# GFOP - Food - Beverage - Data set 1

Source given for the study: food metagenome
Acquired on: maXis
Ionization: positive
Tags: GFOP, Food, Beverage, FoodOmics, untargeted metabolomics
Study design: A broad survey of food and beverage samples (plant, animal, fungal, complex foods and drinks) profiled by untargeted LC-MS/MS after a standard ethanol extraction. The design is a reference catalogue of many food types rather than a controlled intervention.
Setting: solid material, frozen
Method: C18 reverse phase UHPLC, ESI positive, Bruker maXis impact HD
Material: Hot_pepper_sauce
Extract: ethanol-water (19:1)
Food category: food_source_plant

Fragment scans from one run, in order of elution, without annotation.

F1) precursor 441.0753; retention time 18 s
203.0526:100 80.9481:65 261.0107:30 82.9452:24 225.0340:18 135.0031:17 154.9683:15 200.9736:12 204.0562:9 263.0084:8

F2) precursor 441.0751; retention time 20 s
203.0520:100 80.9483:60 154.9691:22 261.0119:21 135.0019:20 82.9449:19 225.0341:13 261.0580:11 200.9744:10 263.0069:7

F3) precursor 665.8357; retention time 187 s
622.0288:100 213.1232:67 623.0335:13 214.1252:7 129.1028:5 482.2241:5 539.9995:4 612.3030:3 116.0694:3

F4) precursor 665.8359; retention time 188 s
622.0284:100 213.1236:77 214.1254:16 623.0346:13 129.1025:7 242.1125:7 116.0697:4 493.2762:4 540.0067:4 482.2268:3

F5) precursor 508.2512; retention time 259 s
508.2543:100 177.0538:14 201.0520:12 325.1028:6 121.0651:5 137.0618:5 121.1017:5

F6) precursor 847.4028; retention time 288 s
847.3998:100 845.3777:68 146.0600:35 183.1493:24 293.1281:22 211.1449:21 734.3223:20 413.2195:16 741.3566:16 355.1303:16

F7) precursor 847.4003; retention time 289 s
845.3765:100 847.4024:75 211.1435:24 146.0607:18 183.1478:18 293.1286:18 413.2191:16 527.1552:15 300.1366:14 291.1107:13

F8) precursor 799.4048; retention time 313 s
799.4092:100 408.1936:5 797.3936:2 271.2377:1 653.3543:1 335.1634:1 177.0530:1 129.0538:1 288.2383:1 408.6966:1

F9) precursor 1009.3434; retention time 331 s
325.1129:100 163.0602:61 145.0490:47 326.1165:18 289.0912:10 487.1662:8 127.0366:5 327.1214:4 488.1718:4 85.0292:3

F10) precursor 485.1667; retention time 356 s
177.0544:100 145.0286:29 178.0589:12 303.2328:7 117.0328:6 121.0997:4 85.0300:4 149.1335:3

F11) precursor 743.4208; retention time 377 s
437.1938:100 438.1954:23 129.0539:12 271.2430:8 147.0638:6 439.2010:6 119.0838:5 269.2316:4 415.2110:4 417.2979:4

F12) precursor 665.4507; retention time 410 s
344.2200:100 345.2231:21 341.2090:14 622.0299:5 346.2252:3 342.2121:3

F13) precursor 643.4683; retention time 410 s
137.0598:100 322.2381:14 138.0626:11 198.1858:6 323.2411:3

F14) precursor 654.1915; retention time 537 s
594.1699:100 596.1689:49 595.1741:47 597.1726:17 539.2429:17 494.1519:10 522.1357:8 540.2492:7 496.1471:6 520.1389:5

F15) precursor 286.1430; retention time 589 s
201.0543:100 135.0449:56 143.0484:27 171.0443:19 286.1462:16 202.0576:16 284.2928:14 115.0545:13 173.0611:10 151.0996:7

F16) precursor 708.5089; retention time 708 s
607.3892:100 663.4553:88 551.3302:71 495.2673:60 608.3956:41 552.3307:38 664.4537:34 496.2682:19 665.4619:13 609.3908:12

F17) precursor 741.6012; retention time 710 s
741.6008:100 601.4778:40 321.2404:16 602.4858:16 443.3495:11 603.4775:4 444.3512:4 739.5891:3 321.2035:3

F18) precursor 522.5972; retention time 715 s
522.5970:100 270.3156:5
